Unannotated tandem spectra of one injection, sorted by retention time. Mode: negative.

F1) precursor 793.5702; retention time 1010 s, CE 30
m/z,I [%]
281.2481,100
730.5737,38
88.0414,10
248.2284,9
222.7435,9
115.8823,8

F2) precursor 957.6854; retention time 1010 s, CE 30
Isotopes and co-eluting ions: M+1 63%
m/z,I [%]
141.0168,100
801.6504,38
168.0434,9
802.6612,6
385.2243,4
260.9755,4

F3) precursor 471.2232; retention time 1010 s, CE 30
m/z,I [%]
59.0139,100
87.0089,39
427.3082,35
251.0154,33
400.2927,28

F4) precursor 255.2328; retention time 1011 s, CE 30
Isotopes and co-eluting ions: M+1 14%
m/z,I [%]
255.2326,100
87.0087,1

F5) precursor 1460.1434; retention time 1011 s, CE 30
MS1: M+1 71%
m/z,I [%]
281.2486,100
267.2322,39
728.5635,31
730.5710,18
295.2632,9
281.2803,9
1385.5614,8
1249.8658,8
813.4609,8

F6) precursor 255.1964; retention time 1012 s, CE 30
m/z,I [%]
255.1973,100
211.1333,7

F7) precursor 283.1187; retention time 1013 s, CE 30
m/z,I [%]
283.1184,100
59.0137,96

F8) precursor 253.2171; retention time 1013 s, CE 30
m/z,I [%]
253.2164,100
209.1546,82

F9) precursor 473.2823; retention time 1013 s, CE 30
m/z,I [%]
473.2820,100
59.0138,26
87.0088,9

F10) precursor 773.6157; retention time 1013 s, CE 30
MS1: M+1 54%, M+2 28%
m/z,I [%]
773.6234,100
140.0117,89
283.2644,43
298.2836,24
296.2672,18
145.0650,15

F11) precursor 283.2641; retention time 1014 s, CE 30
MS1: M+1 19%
m/z,I [%]
283.2643,100
57.0344,1

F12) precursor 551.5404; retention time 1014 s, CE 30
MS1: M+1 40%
m/z,I [%]
551.5413,100
61.2830,6
61.9881,2
59.0138,2
62.3286,2
116.2380,1
89.5275,1

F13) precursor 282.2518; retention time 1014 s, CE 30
m/z,I [%]
282.2517,100
170.3729,8
57.0347,7
65.1586,7
82.0072,7
102.7518,6
63.6408,6

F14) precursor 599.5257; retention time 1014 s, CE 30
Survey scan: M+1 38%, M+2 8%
m/z,I [%]
106.6535,100
383.4694,100
87.7234,93
95.1282,92
68.3211,89
98.8909,88

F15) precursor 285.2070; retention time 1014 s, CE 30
m/z,I [%]
285.2105,100
59.0139,78
55.9098,21

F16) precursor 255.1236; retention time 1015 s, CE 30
m/z,I [%]
255.1249,100
57.0343,88

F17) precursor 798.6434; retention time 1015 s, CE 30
m/z,I [%]
278.2220,100
618.5828,90
269.2487,89
101.0246,75
89.0245,54
277.2183,52
266.2505,48
340.3286,43
279.2255,43
798.6403,40
567.7664,38
673.7820,37
100.9326,34
430.9673,34

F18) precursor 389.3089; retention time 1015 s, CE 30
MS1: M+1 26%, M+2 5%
m/z,I [%]
59.0138,100
87.0087,3
344.7238,3
241.8727,3

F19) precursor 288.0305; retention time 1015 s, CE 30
m/z,I [%]
59.0138,100
227.9728,16
203.9727,13
185.9635,5
228.9791,2
161.1526,2
57.0346,1
100.9349,1
171.8853,1

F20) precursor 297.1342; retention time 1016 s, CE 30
m/z,I [%]
191.8803,100

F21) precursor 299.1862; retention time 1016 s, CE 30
m/z,I [%]
59.0139,100
299.1902,96
217.0038,83
87.0087,55
113.0605,36
192.1014,29
54.0095,29
165.9568,27

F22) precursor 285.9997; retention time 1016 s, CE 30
m/z,I [%]
59.0138,100
122.9046,17

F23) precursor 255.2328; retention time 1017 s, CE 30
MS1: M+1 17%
m/z,I [%]
255.2326,100
87.0085,1

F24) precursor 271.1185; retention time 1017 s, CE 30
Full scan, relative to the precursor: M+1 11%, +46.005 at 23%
m/z,I [%]
271.1217,100
227.1311,35
183.1024,29
87.0085,24
213.1518,23
97.0656,20
100.9863,20
81.0730,20
73.0298,19

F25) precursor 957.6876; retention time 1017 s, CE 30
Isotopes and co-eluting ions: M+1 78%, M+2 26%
m/z,I [%]
141.0168,100
801.6428,36
168.0437,8
338.1252,7
456.4368,7
911.9190,7

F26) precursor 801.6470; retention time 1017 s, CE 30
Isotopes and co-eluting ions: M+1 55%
m/z,I [%]
801.6490,100
168.0429,77
89.0731,6
269.2487,5
281.2486,3
100.9334,3
143.9028,3
111.9604,2
515.5057,2
244.8121,2
311.2935,2
278.1349,2

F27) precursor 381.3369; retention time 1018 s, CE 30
m/z,I [%]
381.3365,100
254.9109,20
59.0140,19
91.7120,19

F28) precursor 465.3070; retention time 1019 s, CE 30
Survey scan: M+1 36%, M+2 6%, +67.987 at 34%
m/z,I [%]
59.0138,100
405.2891,36
421.1902,13
200.1809,12

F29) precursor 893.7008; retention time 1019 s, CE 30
m/z,I [%]
730.5710,100
168.0438,97
281.2499,91
833.6804,67
483.0038,52
132.1048,52
377.3875,47
429.3174,45
204.8941,44

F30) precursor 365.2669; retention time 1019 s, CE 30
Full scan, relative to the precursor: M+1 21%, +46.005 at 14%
m/z,I [%]
283.2635,100
365.2682,25
63.9976,15
192.0209,12

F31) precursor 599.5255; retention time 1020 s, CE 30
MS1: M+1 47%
m/z,I [%]
139.9675,100
177.9889,99
257.2202,98
331.9362,93
182.2174,87
199.1485,86

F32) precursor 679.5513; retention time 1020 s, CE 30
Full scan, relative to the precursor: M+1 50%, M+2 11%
m/z,I [%]
652.9885,100
112.9841,89
636.6121,88
275.2674,84
74.0594,79

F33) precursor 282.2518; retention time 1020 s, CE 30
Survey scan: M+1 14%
m/z,I [%]
282.2517,100
162.0049,8
167.8279,7
245.2029,7
134.1709,7

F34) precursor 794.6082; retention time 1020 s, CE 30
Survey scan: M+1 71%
m/z,I [%]
794.6115,100
296.3865,7
88.2907,7
143.0398,6
106.6681,6
102.1903,6

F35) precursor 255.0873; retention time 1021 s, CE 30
m/z,I [%]
211.1325,100

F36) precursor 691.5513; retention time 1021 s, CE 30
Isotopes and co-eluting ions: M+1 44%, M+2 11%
m/z,I [%]
101.6477,100
84.6798,99
78.9811,92
160.8619,85
130.4427,80

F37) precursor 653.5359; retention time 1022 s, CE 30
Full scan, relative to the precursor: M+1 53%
m/z,I [%]
251.7709,100
142.8711,87
106.6704,86
100.5402,78

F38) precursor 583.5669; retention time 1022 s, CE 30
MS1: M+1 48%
m/z,I [%]
61.9883,100
570.8165,82
433.4379,75
461.5468,73
401.2099,72
300.0365,66
485.9341,65

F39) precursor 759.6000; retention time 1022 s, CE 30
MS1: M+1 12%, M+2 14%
m/z,I [%]
308.2675,100
307.2657,58
309.2701,58
759.5894,45
295.2658,28
310.2767,27
267.2335,16
468.3446,12
588.9811,10
293.1986,10
358.0100,9

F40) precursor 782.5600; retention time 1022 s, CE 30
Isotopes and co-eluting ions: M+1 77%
m/z,I [%]
100.9339,100
158.9757,88
307.2661,36
93.9007,24
660.8475,21
340.2412,20
288.8266,20

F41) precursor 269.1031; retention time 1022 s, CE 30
m/z,I [%]
102.8725,100

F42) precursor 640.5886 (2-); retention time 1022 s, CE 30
m/z,I [%]
580.5676,100
581.5706,17
336.3290,5
548.5443,4
640.5909,4
364.3603,3
246.5521,2
429.2945,2
755.8879,2
416.0721,2
670.4763,2
580.4685,2
162.5791,2
140.1193,2

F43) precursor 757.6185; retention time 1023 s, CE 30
m/z,I [%]
307.2644,100
308.2678,82
295.2642,16
296.2679,10
467.3332,9
466.3307,7
281.2483,5
449.3220,4
282.2527,4
293.2491,3
448.3208,3
309.2712,3
294.2517,2
478.3263,1

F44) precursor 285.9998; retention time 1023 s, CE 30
m/z,I [%]
59.0139,100
201.9784,18
260.1669,17
261.2242,16

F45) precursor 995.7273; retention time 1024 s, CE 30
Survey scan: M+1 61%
m/z,I [%]
995.7269,100
154.0274,5
573.1549,3
412.7604,3
185.1261,3
202.2332,3

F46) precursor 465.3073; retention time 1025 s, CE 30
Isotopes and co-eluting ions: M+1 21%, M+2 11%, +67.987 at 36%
m/z,I [%]
59.0137,100
405.2863,41
90.0341,14
52.7169,12
57.3285,11

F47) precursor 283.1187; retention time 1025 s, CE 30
m/z,I [%]
83.0501,100

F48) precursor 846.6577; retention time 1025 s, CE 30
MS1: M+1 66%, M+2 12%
m/z,I [%]
281.2486,100
772.6270,91
295.2643,56
773.6463,17
508.3836,12
281.2850,11
269.2497,10
483.3006,10

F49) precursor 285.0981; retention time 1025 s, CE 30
m/z,I [%]
59.0140,100
121.0298,82
227.1326,30

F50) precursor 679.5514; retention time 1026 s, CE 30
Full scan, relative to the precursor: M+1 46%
m/z,I [%]
619.5811,100
75.7621,74
98.1396,68
104.1082,66
182.7025,64
205.3098,64
112.4789,64

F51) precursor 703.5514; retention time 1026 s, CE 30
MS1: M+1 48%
m/z,I [%]
75.4988,100
157.4200,100
490.9502,98
126.1708,90
114.4818,85

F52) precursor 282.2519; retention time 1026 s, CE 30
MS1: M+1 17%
m/z,I [%]
282.2518,100
201.0258,12
252.7256,7
205.8968,7
70.0071,7

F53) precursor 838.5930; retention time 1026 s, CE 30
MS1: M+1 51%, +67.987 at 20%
m/z,I [%]
307.2640,100
756.6037,44
279.2340,40
295.2664,16
466.3268,15
160.1769,12
281.2489,11
106.0091,11
485.9875,9

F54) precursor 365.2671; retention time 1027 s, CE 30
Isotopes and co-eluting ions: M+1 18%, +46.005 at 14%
m/z,I [%]
283.2652,100
365.2693,25
78.9550,17
75.0652,17

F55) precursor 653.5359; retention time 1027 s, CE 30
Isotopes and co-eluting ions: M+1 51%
m/z,I [%]
593.5715,100
351.3464,23
350.3433,21
592.5640,17
563.5637,15
223.2063,8
369.3344,6
594.5776,6
249.2240,6
224.2110,5
561.5456,5
324.3291,4
592.6716,4
526.0705,4
165.9325,4

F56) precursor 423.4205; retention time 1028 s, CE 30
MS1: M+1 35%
m/z,I [%]
423.4236,100
61.9884,4
171.6034,3
65.1600,3
285.9947,3
69.5203,3
76.1698,3
51.2223,3
52.2469,3
51.5851,3

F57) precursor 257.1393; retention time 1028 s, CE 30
m/z,I [%]
257.1412,100
87.0088,53
59.0139,48
213.1138,46
153.0928,40
57.0348,37
105.1036,30

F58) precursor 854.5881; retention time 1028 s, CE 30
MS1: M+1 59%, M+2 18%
m/z,I [%]
281.2487,100
311.2962,31
772.5867,28
309.2802,9
295.2646,7
282.2530,5
773.5936,5
281.2094,4
140.0123,4
508.3449,3
297.2803,2
281.2166,2
312.3011,2
670.4792,2
417.4709,2

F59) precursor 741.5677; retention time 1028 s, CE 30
m/z,I [%]
295.2642,100
281.2486,75
464.3159,9
478.3314,6
309.2796,6
140.0119,4
446.3052,4
460.3206,3
196.0388,2
78.9593,2

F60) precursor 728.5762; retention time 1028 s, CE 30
m/z,I [%]
281.2486,100
464.3186,10
279.2341,9
282.2529,8
446.3073,6
109.0140,3
267.2341,3
174.1011,3

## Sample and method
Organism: Caenorhabditis elegans
Acquired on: Thermo Orbitrap ID-X Tribrid
Study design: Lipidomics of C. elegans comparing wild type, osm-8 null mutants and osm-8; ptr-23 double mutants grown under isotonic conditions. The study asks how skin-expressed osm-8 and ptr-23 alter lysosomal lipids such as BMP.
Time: day 1 adult
Genotype: wild type
Medium: NGM plates with OP50, 51 mM NaCl
Material: whole worms (day 1 adults)
Method: negative mode lipidomics, C18
Dataset: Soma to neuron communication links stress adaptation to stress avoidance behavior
